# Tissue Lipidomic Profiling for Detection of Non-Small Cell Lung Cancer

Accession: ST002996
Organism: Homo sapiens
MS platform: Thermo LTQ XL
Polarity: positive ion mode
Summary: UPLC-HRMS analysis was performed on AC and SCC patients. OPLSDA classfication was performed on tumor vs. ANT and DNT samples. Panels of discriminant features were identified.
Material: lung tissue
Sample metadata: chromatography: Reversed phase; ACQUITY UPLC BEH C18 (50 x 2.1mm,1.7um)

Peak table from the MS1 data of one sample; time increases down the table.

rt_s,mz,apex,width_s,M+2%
831,837.6811,6.1e7,6,17
832,670.6103,3.6e7,5,-
832,828.6470,2.7e7,5,13
832,870.6934,2.4e7,6,17
833,906.2583,3.5e7,5,74
833,663.4531,2.2e7,9,-
833,854.6606,1.4e7,6,14
834,802.6316,8.0e7,5,14
834,852.6468,2.2e7,6,-
835,812.6974,3.6e8,5,15
835,650.6445,2.6e8,6,12
835,794.6863,8.9e7,5,15
835,834.6786,5.7e7,6,17
835,843.7302,3.0e7,6,17
835,632.6336,2.3e7,3,9
835,672.6247,1.5e7,6,-
838,874.6526,2.0e8,7,17
838,369.3515,2.1e7,9,4
839,817.7163,8.0e8,6,14
839,624.6287,6.5e7,6,11
840,662.6441,3.1e7,5,10
840,839.6962,1.9e7,6,-
840,644.6335,1.7e7,5,12
841,829.7160,3.4e8,6,15
841,856.7141,2.7e7,6,13
841,668.6546,2.2e7,6,11
842,618.6184,1.4e8,6,10
842,804.6835,2.5e7,6,15
842,851.6968,1.6e7,7,15
844,636.6293,2.3e8,6,11
844,658.6105,6.8e7,6,10
844,880.7149,3.0e7,6,27
846,786.6362,1.5e7,7,13
847,647.5582,3.9e7,6,10
847,812.6532,2.3e7,10,-
849,365.1055,2.8e7,9,3
849,608.6340,1.3e7,6,-
851,634.6496,2.4e7,7,12
851,406.3292,1.5e7,12,4
851,898.7252,1.3e7,6,18
853,698.6420,3.7e7,5,14
853,872.7097,3.2e7,8,19
853,846.6941,2.4e7,6,33
853,638.6445,1.6e7,5,-
854,676.6601,8.6e7,5,12
854,658.6494,4.3e7,5,12
854,121.1226,3.7e7,27,-
854,980.2771,1.4e7,6,85
856,843.7310,3.1e8,7,17
858,650.6451,1.8e9,6,10
858,632.6348,9.9e8,6,11
858,264.2684,1.9e7,6,-
858,688.5997,1.5e7,8,19
858,614.6227,1.3e7,6,12
859,672.6260,8.6e7,10,-
861,830.6629,8.1e7,6,16
867,652.6610,1.4e8,6,12
867,674.6421,4.4e7,6,10
870,664.6604,6.1e7,6,11
870,686.6421,3.9e7,6,12
870,646.6497,3.3e7,5,11
874,1054.2964,1.4e7,6,95
875,406.3293,1.8e7,34,4
876,636.6653,1.9e7,5,12
876,122.0814,1.4e7,26,-
877,874.7255,1.3e7,7,16
878,365.1056,4.4e7,36,3
883,678.6759,6.7e7,5,12
883,700.6576,3.5e7,5,12
883,660.6651,3.5e7,5,12
884,968.7699,1.5e7,6,-
889,880.7181,3.5e8,6,22
889,863.6908,1.3e8,6,23
889,885.6723,7.9e7,6,23
889,197.0807,3.0e7,6,-
889,901.6459,1.9e7,6,28
890,894.7543,3.9e7,17,-
890,1128.3150,1.4e7,5,109
892,944.7693,3.8e7,7,-
892,949.7246,1.3e7,6,24
895,623.5031,1.9e7,7,10
896,868.7383,1.9e7,15,-
896,573.4875,1.3e7,6,8
898,599.5039,2.4e8,6,10
899,920.7694,9.6e7,7,22
901,818.7224,3.4e7,6,18
901,792.7068,2.0e7,8,15
901,996.8003,1.8e7,6,-
902,944.7689,2.0e7,5,-
902,970.7845,1.9e7,12,-
903,844.7382,8.8e7,7,19
904,870.7541,1.5e8,12,21
905,875.7089,2.0e7,9,20
906,896.7702,2.9e8,7,22
906,901.7245,4.5e7,7,21
906,917.6983,2.0e7,7,26
906,1000.8164,1.4e7,8,26
909,972.8000,2.1e7,9,-
909,925.7245,1.3e7,6,-
910,920.7693,9.7e7,7,-
910,946.7848,6.5e7,7,-
912,599.5032,6.3e7,7,-
912,601.5191,5.4e7,7,11
913,122.0814,2.7e7,30,-
913,858.7536,1.5e7,6,19
915,948.7997,3.7e7,22,-
917,922.7853,1.9e8,6,-
917,927.7399,3.0e7,6,22
917,943.7137,1.2e7,6,26
918,901.7245,2.6e7,6,-
919,794.7224,1.9e7,7,-
920,851.7089,2.9e7,5,16
922,846.7541,2.5e8,6,18
922,820.7381,6.7e7,7,16
923,898.7859,7.0e8,6,22
923,877.7246,5.7e7,8,20
923,903.7401,4.5e7,8,18
923,893.6984,2.1e7,8,28
923,919.7137,1.9e7,8,25
924,872.7707,9.2e8,6,20
924,976.8178,1.6e7,10,25
925,369.3514,6.0e7,5,-
925,690.6177,3.0e7,5,-
925,974.8144,1.3e7,17,-
926,601.5188,3.1e7,8,15
926,122.0814,2.2e7,8,-
931,950.8154,4.3e7,9,-
931,860.7696,2.3e7,6,20
932,886.7852,1.7e7,7,-
932,103.1122,1.3e7,115,-
933,929.7561,2.7e7,8,-
934,898.7858,1.6e8,5,-
934,924.8012,1.3e8,9,-
937,369.3520,2.7e8,5,4
937,666.6182,1.0e8,5,13
937,671.5733,1.5e7,5,-
938,853.7249,2.5e7,9,12
938,122.0814,2.1e7,14,-
939,822.7540,5.9e7,7,21
939,905.7559,4.4e7,10,22
939,796.7384,1.6e7,7,12
940,874.7867,1.2e9,6,19
940,900.8017,7.0e8,6,21
940,848.7700,2.7e8,7,19
940,879.7405,5.9e7,9,19
940,895.7145,2.3e7,8,27
940,100.0879,2.2e7,6,-
940,601.5190,2.0e7,7,-
940,921.7297,1.6e7,10,-
940,100.1994,1.4e7,6,-
940,575.5033,1.3e7,6,-
947,952.8313,2.3e7,10,-
948,862.7853,1.7e7,7,21
949,888.8008,1.9e7,7,21
952,931.7716,2.4e7,12,-
953,926.8166,7.0e7,6,-
954,122.0814,2.0e7,7,-
955,923.7452,1.4e7,9,31
956,876.8017,7.1e8,6,19
956,902.8167,4.3e8,6,22
956,881.7559,5.2e7,8,20
956,928.8305,4.1e7,9,28
956,577.5188,2.1e7,6,6
956,897.7296,1.9e7,8,27
956,603.5343,1.5e7,6,8
956,100.3118,1.4e7,7,-
957,850.7852,2.7e8,5,18
957,907.7713,3.5e7,9,25
957,855.7403,2.2e7,7,18
959,824.7697,1.8e8,6,17
959,369.3514,5.2e7,6,5
959,551.5032,1.3e7,7,8
961,829.7249,2.7e7,7,17
969,205.0684,2.6e7,9,1
971,122.0814,1.9e7,15,-
973,909.7876,2.9e7,6,21
973,930.8477,1.9e7,6,27
974,904.8326,1.0e8,5,21
974,878.8167,7.2e7,6,21
974,883.7718,1.7e7,6,21
975,122.0814,2.1e7,34,-
976,852.8015,1.2e8,7,19
977,857.7565,3.1e7,8,17
991,880.8325,5.7e7,6,19
991,885.7875,2.3e7,6,19
1006,908.8634,1.5e7,6,22
1038,122.0814,2.0e7,32,-
1051,122.0814,2.1e7,19,-
1072,122.0814,2.5e7,16,-
